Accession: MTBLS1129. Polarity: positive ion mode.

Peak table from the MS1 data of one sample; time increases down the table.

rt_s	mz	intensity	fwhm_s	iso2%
249	903.309	5.1e4	2	-
249	903.562	5.1e4	2	-
249	915.805	4.4e4	2	-
249	904.550	4.1e4	2	-
249	726.057	4.1e4	2	-
249	728.042	3.9e4	2	-
249	610.535	3.6e4	2	-
249	601.379	3.4e4	2	-
249	620.359	3.3e4	2	-
249	604.367	3.2e4	4	-
249	723.047	3.1e4	1	-
249	606.702	2.9e4	2	-
249	600.050	2.8e4	2	-
249	722.850	2.7e4	2	-
249	894.044	2.5e4	2	-
249	731.654	2.4e4	2	-
249	903.058	2.4e4	2	-
249	811.499	2.0e4	4	-
249	309.191	1.9e4	6	-
249	599.700	5.4e4	2	-
249	618.038	5.0e4	2	-
249	914.317	4.7e4	2	-
249	737.044	4.7e4	2	-
249	728.440	4.6e4	3	-
249	613.203	4.4e4	3	-
249	737.245	4.2e4	2	-
249	914.567	4.2e4	2	-
249	611.705	4.2e4	2	-
249	734.859	4.1e4	2	-
249	531.608	3.7e4	2	-
249	904.795	3.6e4	2	-
249	612.561	3.2e4	1	-
249	604.198	3.1e4	2	-
249	926.820	3.0e4	2	-
249	531.467	2.9e4	2	-
249	621.358	2.5e4	2	-
249	530.759	2.3e4	1	-
249	525.324	2.0e4	1	-
249	744.660	4.9e4	2	-
249	745.261	4.6e4	2	-
249	735.465	4.4e4	2	-
249	613.376	4.1e4	2	-
249	925.321	3.9e4	2	-
249	538.611	3.3e4	2	-
249	743.669	3.2e4	2	-
249	537.761	3.2e4	2	-
249	538.047	3.2e4	2	-
249	530.901	3.2e4	2	-
249	531.758	3.1e4	2	-
249	538.329	3.0e4	6	-
249	618.706	2.7e4	2	-
249	627.863	2.7e4	2	-
249	537.191	2.7e4	2	-
249	177.112	2.6e4	7	-
249	746.255	2.5e4	2	-
249	622.062	2.5e4	2	-
249	753.271	2.3e4	2	-
249	541.190	2.2e4	2	-
249	740.460	2.1e4	1	-
249	618.857	2.1e4	1	-
249	745.458	2.1e4	2	-
250	620.714	5.1e4	3	-
250	632.713	5.1e4	2	-
250	621.708	5.0e4	2	-
250	744.268	4.9e4	2	-
250	620.880	4.9e4	3	-
250	627.719	4.7e4	2	-
250	615.388	4.6e4	2	-
250	753.465	4.6e4	2	-
250	623.391	4.5e4	2	-
250	753.074	4.2e4	2	-
250	754.061	4.0e4	2	-
250	936.578	4.0e4	2	-
250	544.192	3.9e4	2	-
250	625.711	3.8e4	2	-
250	543.622	3.8e4	2	-
250	925.573	3.7e4	2	-
250	627.220	3.7e4	1	-
250	936.329	3.5e4	2	-
250	926.563	3.4e4	2	-
250	543.482	3.4e4	2	-
250	937.821	3.1e4	2	-
250	543.771	3.1e4	2	-
250	614.376	3.0e4	2	-
250	937.569	2.9e4	2	-
250	541.762	2.8e4	2	-
250	634.220	2.7e4	2	-
250	641.717	2.5e4	2	-
250	543.336	2.1e4	2	-
250	758.466	1.9e4	2	-
250	761.680	5.3e4	2	-
250	635.724	4.7e4	2	-
250	639.559	4.5e4	3	-
250	550.480	4.4e4	2	-
250	635.554	4.4e4	2	-
250	754.658	4.2e4	2	-
250	628.386	3.9e4	2	-
250	637.402	3.9e4	2	-
250	762.872	3.8e4	3	-
250	762.273	3.7e4	2	-
250	549.629	3.6e4	2	-
250	629.217	3.4e4	2	-
250	544.901	3.4e4	2	-
250	550.338	3.4e4	3	-
250	544.336	3.3e4	2	-
250	635.075	3.3e4	2	-
250	947.589	3.2e4	3	-
250	947.337	3.1e4	2	-
250	763.663	3.1e4	2	-
250	948.824	3.0e4	2	-
250	948.576	2.9e4	2	-
250	544.763	2.7e4	1	-
250	641.223	2.7e4	2	-
250	551.335	2.6e4	1	-
250	544.048	2.5e4	2	-
250	546.770	2.1e4	1	-
250	647.373	1.8e4	3	-
250	556.920	5.1e4	2	-
250	771.273	5.1e4	2	-
250	549.772	5.0e4	2	-
250	556.775	4.8e4	3	-
250	550.625	4.7e4	2	-
250	771.472	4.6e4	2	-
250	549.919	4.5e4	2	-
250	770.484	4.4e4	2	-
250	644.739	4.1e4	2	-
250	642.229	4.0e4	2	-
250	634.890	4.0e4	2	-
250	556.206	3.9e4	2	-
250	761.878	3.8e4	2	-
250	642.078	3.6e4	2	-
250	556.626	3.5e4	2	-
250	553.626	3.4e4	3	-
250	553.773	3.4e4	2	-
250	557.620	3.3e4	2	-
250	559.928	3.2e4	2	-
250	771.679	3.2e4	2	-
250	958.342	3.1e4	2	-
250	763.462	3.1e4	2	-
250	550.769	3.1e4	2	-
250	771.077	3.0e4	2	-
250	648.730	2.9e4	2	-
250	547.485	2.8e4	2	-
250	959.832	2.7e4	2	-
250	657.380	2.4e4	2	-
250	754.458	2.2e4	2	-
250	959.583	2.1e4	2	-
250	657.233	2.1e4	3	-
250	554.467	1.8e4	1	-
251	652.905	5.3e4	2	-
251	562.496	5.1e4	2	-
251	653.900	5.1e4	2	-
251	770.282	5.1e4	2	-
251	780.082	4.7e4	2	-
251	563.204	4.6e4	2	-
251	652.083	4.4e4	2	-
251	779.291	3.9e4	2	-
251	780.278	3.9e4	2	-
251	657.734	3.8e4	2	-
251	650.234	3.7e4	2	-
251	779.088	3.7e4	2	-
251	563.625	3.6e4	2	-
251	555.927	3.5e4	2	-
251	561.789	3.4e4	2	-
251	958.596	3.4e4	1	-
251	654.731	3.2e4	2	-
251	557.058	3.1e4	2	-
251	649.404	2.9e4	1	-
251	779.488	2.9e4	2	-
251	560.060	2.9e4	2	-
251	969.600	2.9e4	2	-
251	561.933	2.9e4	2	-
251	633.716	2.8e4	2	-
251	779.877	2.8e4	2	-
251	570.202	2.8e4	2	-
251	656.909	2.8e4	3	-
251	657.087	2.7e4	2	-
251	560.621	2.6e4	2	-
251	662.236	2.6e4	2	-
251	563.348	2.6e4	2	-
251	566.350	2.5e4	2	-
251	559.773	2.4e4	2	-
251	970.836	2.2e4	2	-
251	562.081	1.9e4	1	-
251	636.572	1.8e4	2	-
251	656.233	1.8e4	2	-
251	668.088	5.4e4	2	-
251	569.635	5.0e4	2	-
251	562.352	4.9e4	2	-
251	567.935	4.6e4	2	-
251	568.083	4.2e4	2	-
251	787.892	3.9e4	2	-
251	788.885	3.8e4	2	-
251	789.083	3.8e4	2	-
251	562.637	3.8e4	2	-
251	562.780	3.4e4	2	-
251	569.780	3.4e4	2	-
251	780.481	3.2e4	2	-
251	562.208	3.1e4	3	-
251	569.207	3.0e4	2	-
